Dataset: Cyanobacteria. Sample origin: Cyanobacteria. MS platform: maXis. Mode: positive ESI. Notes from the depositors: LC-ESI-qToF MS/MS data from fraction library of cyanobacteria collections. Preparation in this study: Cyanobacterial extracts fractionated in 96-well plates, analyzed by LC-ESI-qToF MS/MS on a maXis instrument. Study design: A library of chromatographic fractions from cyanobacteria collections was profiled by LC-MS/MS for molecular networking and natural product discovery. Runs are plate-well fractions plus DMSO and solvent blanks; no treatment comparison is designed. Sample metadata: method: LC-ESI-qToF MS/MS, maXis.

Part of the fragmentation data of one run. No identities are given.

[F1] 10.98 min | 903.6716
[441.296, 999]
[226.947, 348]
[442.300, 313]
[498.897, 137]
[481.328, 134]
[467.530, 129]
[566.901, 124]
[523.599, 120]
[430.903, 113]
[158.971, 106]
[480.538, 94]
[378.200, 89]
[486.342, 87]
[230.989, 85]
[273.788, 85]
[514.445, 84]
[206.067, 82]
[487.342, 82]

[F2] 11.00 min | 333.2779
[333.275, 999]
[331.194, 82]
[169.169, 64]
[205.119, 55]
[178.779, 51]
[305.219, 49]
[135.080, 45]

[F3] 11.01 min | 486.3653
[486.365, 999]
[442.300, 690]
[483.341, 429]
[484.354, 341]
[211.219, 313]
[190.136, 257]
[443.301, 253]
[443.307, 233]
[427.359, 204]
[352.906, 184]
[213.120, 176]
[242.295, 172]
[270.226, 168]
[335.293, 168]
[180.105, 164]
[404.233, 164]
[236.894, 160]
[97.099, 156]

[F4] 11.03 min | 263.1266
[263.127, 999]
[261.128, 331]
[219.849, 114]
[157.130, 71]

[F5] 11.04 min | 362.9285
[226.951, 999]
[158.964, 849]
[360.241, 229]
[226.983, 139]
[360.332, 114]
[361.197, 107]
[158.996, 105]
[235.143, 104]
[328.215, 98]
[199.130, 84]
[224.932, 80]
[361.314, 80]
[227.954, 77]
[94.068, 75]
[251.092, 75]
[75.091, 71]
[268.297, 71]
[292.912, 71]

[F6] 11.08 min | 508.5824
[508.577, 999]
[441.297, 356]
[442.310, 131]
[506.567, 121]
[374.883, 106]
[452.789, 102]
[241.787, 93]
[505.375, 93]
[258.282, 91]
[505.323, 91]
[493.558, 87]
[310.239, 85]
[443.302, 85]
[226.952, 83]
[306.884, 81]
[240.267, 78]
[396.108, 78]
[449.791, 78]

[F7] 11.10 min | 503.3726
[503.371, 999]
[501.353, 112]
[388.853, 103]
[501.523, 94]
[501.428, 86]
[500.522, 83]
[200.172, 73]
[189.098, 68]
[461.375, 68]
[320.860, 65]
[321.859, 64]
[362.270, 64]
[500.417, 61]
[218.033, 59]
[184.889, 57]
[500.259, 57]
[402.371, 56]
[433.007, 55]

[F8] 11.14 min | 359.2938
[359.293, 999]
[226.950, 144]
[158.963, 120]
[357.249, 72]
[357.150, 55]
[119.090, 52]
[263.141, 44]
[320.329, 41]
[357.205, 40]
[74.981, 39]
[108.043, 39]
[316.189, 38]
[248.198, 37]
[295.058, 34]
[234.112, 33]
[297.017, 31]
[320.682, 30]
[356.284, 29]

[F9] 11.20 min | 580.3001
[578.300, 999]
[580.298, 768]
[105.070, 721]
[106.073, 240]
[254.282, 158]
[578.669, 145]
[476.238, 122]
[226.948, 116]
[215.981, 111]
[224.141, 107]
[578.409, 107]
[123.123, 103]
[171.086, 103]
[200.946, 100]
[268.310, 96]
[242.292, 94]
[408.342, 94]
[474.246, 94]

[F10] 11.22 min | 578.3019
[578.301, 999]
[105.070, 732]
[103.057, 179]
[476.239, 126]
[106.073, 119]
[256.268, 92]
[576.365, 89]
[575.404, 81]
[123.070, 71]
[518.317, 70]
[102.051, 68]
[299.162, 63]
[161.124, 62]
[162.907, 62]
[508.345, 62]
[265.108, 60]
[493.545, 59]
[576.662, 59]

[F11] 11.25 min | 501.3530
[457.342, 999]
[458.344, 542]
[226.952, 440]
[233.093, 140]
[184.890, 113]
[345.217, 96]
[459.349, 96]
[388.845, 94]
[498.580, 94]
[120.965, 92]
[227.953, 91]
[475.344, 77]
[499.375, 71]
[434.322, 69]
[459.408, 68]
[159.034, 66]
[344.117, 62]
[228.185, 58]

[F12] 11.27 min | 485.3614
[485.359, 999]
[482.561, 129]
[442.307, 112]
[443.235, 81]
[441.291, 66]
[161.137, 63]
[482.352, 59]
[482.518, 58]
[443.290, 52]
[447.325, 52]
[483.336, 50]
[203.107, 49]
[198.101, 48]
[468.350, 48]
[158.959, 44]
[216.924, 44]
[467.355, 44]
[226.954, 37]

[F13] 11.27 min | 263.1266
[263.124, 999]
[261.130, 646]
[261.227, 86]
[261.179, 84]
[229.851, 66]
[242.869, 66]
[239.845, 55]

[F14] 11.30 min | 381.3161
[381.316, 999]
[342.216, 100]
[269.184, 85]
[241.155, 80]
[268.185, 76]
[145.099, 72]
[228.146, 68]
[227.164, 65]
[159.041, 59]
[158.967, 58]
[130.972, 55]
[159.114, 54]
[155.083, 53]
[341.254, 53]
[141.071, 51]
[213.124, 51]
[379.296, 51]
[187.108, 50]

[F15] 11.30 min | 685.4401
[685.431, 999]
[659.230, 152]
[608.337, 138]
[567.835, 122]
[511.354, 118]
[133.068, 98]
[519.378, 98]
[288.295, 96]
[498.905, 94]
[321.025, 92]
[498.554, 88]
[499.132, 86]
[290.160, 84]
[332.095, 84]
[158.966, 82]
[285.172, 80]
[547.406, 80]
[148.088, 78]

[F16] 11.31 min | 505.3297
[263.067, 999]
[505.328, 773]
[503.390, 453]
[503.431, 346]
[264.067, 320]
[320.865, 311]
[487.320, 284]
[503.325, 284]
[430.250, 258]
[437.255, 240]
[489.335, 240]
[453.340, 235]
[445.266, 218]
[502.390, 218]
[278.086, 213]
[388.848, 209]
[434.358, 209]
[242.285, 204]

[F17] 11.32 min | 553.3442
[497.279, 999]
[498.283, 391]
[441.216, 130]
[499.286, 75]

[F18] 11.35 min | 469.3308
[469.328, 999]
[467.534, 270]
[466.534, 267]
[429.313, 123]
[466.374, 68]
[466.314, 52]
[441.339, 41]
[315.146, 39]
[447.330, 39]
[467.652, 39]
[466.486, 39]
[156.098, 37]
[287.052, 36]
[263.122, 35]
[215.113, 35]
[242.283, 35]
[184.884, 34]
[448.454, 34]

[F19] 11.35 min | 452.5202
[452.518, 999]
[450.399, 128]
[449.339, 93]
[223.117, 88]
[253.123, 86]
[160.131, 79]
[177.059, 79]
[243.953, 75]
[450.281, 73]
[242.287, 70]
[123.114, 65]
[168.102, 63]
[181.102, 63]
[415.298, 63]
[382.311, 62]
[450.329, 62]
[184.891, 59]
[109.070, 57]

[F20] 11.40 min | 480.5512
[480.550, 999]
[478.370, 112]
[198.113, 111]
[256.310, 60]
[256.004, 53]
[448.341, 53]
[425.089, 52]
[185.096, 50]
[249.999, 49]
[258.276, 49]
[406.302, 49]
[296.325, 47]
[439.355, 47]
[446.308, 47]
[466.353, 47]
[228.281, 46]
[173.096, 44]
[124.096, 43]

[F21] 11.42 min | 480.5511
[480.550, 999]
[198.111, 90]
[256.269, 67]
[171.065, 66]
[307.191, 63]
[424.933, 62]
[315.231, 60]
[351.335, 60]
[478.537, 60]
[170.119, 59]
[242.922, 56]
[226.948, 54]
[142.121, 52]
[326.346, 52]
[341.176, 52]
[436.332, 52]
[110.057, 51]
[281.292, 51]

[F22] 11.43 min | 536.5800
[536.576, 999]
[496.348, 78]
[470.332, 72]
[284.290, 69]
[522.663, 67]
[226.950, 66]
[190.881, 64]
[462.052, 64]
[274.804, 62]
[533.815, 62]
[371.155, 61]
[492.789, 60]
[521.412, 58]
[467.790, 54]
[469.535, 54]
[256.262, 53]
[469.330, 53]
[241.265, 51]

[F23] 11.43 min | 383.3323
[383.331, 999]
[97.062, 136]
[109.066, 127]
[112.121, 122]
[111.121, 80]
[380.352, 79]
[187.157, 76]
[184.891, 71]
[187.108, 71]
[123.081, 68]
[271.204, 68]
[343.131, 66]
[367.151, 66]
[173.086, 65]
[342.229, 60]
[160.115, 59]
[367.327, 59]
[110.066, 56]

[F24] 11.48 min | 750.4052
[709.382, 999]
[711.382, 423]
[710.381, 298]
[712.379, 227]
[747.852, 156]
[226.948, 152]
[494.575, 138]
[748.508, 131]
[597.407, 100]
[122.034, 92]
[453.273, 90]
[214.130, 81]
[693.360, 81]
[734.406, 81]
[421.216, 79]
[447.900, 79]
[748.855, 79]
[306.135, 77]

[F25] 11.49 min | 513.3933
[513.393, 999]
[235.094, 388]
[237.110, 104]
[236.100, 84]
[193.121, 50]
[511.558, 35]
[510.556, 34]
[469.327, 26]
[226.950, 25]
[470.333, 23]
[511.313, 18]
[470.373, 18]

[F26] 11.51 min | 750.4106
[709.382, 999]
[710.386, 537]
[711.382, 427]
[712.380, 194]
[748.543, 129]
[694.352, 124]
[750.407, 113]
[747.865, 108]
[430.932, 105]
[494.560, 105]
[746.844, 99]
[615.456, 95]
[221.151, 92]
[748.853, 92]
[747.708, 86]
[747.529, 81]
[378.902, 76]
[647.449, 74]

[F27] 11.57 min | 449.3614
[449.362, 999]
[226.949, 30]
[447.380, 24]
[169.047, 23]
[259.024, 23]
[446.388, 20]
[405.313, 19]
[342.840, 18]
[447.333, 18]
[228.257, 15]
[335.276, 15]
[389.985, 14]
[446.283, 14]
[446.782, 14]
[431.217, 14]
[182.076, 14]
[225.090, 14]
[233.115, 14]

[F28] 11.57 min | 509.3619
[509.360, 999]
[469.327, 119]
[256.264, 77]
[506.408, 64]
[312.322, 58]
[257.278, 57]
[235.095, 54]
[284.293, 54]
[226.956, 51]
[506.566, 45]
[283.295, 43]
[470.363, 42]
[203.076, 39]
[298.182, 38]
[228.155, 37]
[197.116, 36]
[254.287, 35]
[480.422, 35]

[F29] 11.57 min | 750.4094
[709.380, 999]
[710.384, 510]
[711.381, 495]
[712.382, 196]
[713.383, 52]
[693.342, 47]
[695.347, 47]

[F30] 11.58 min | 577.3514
[509.362, 999]
[510.366, 457]
[511.366, 121]
[298.213, 77]
[531.340, 68]
[577.353, 57]
[575.416, 55]
[532.347, 52]
[170.057, 45]
[209.153, 41]
[277.105, 41]
[313.273, 41]
[558.536, 40]
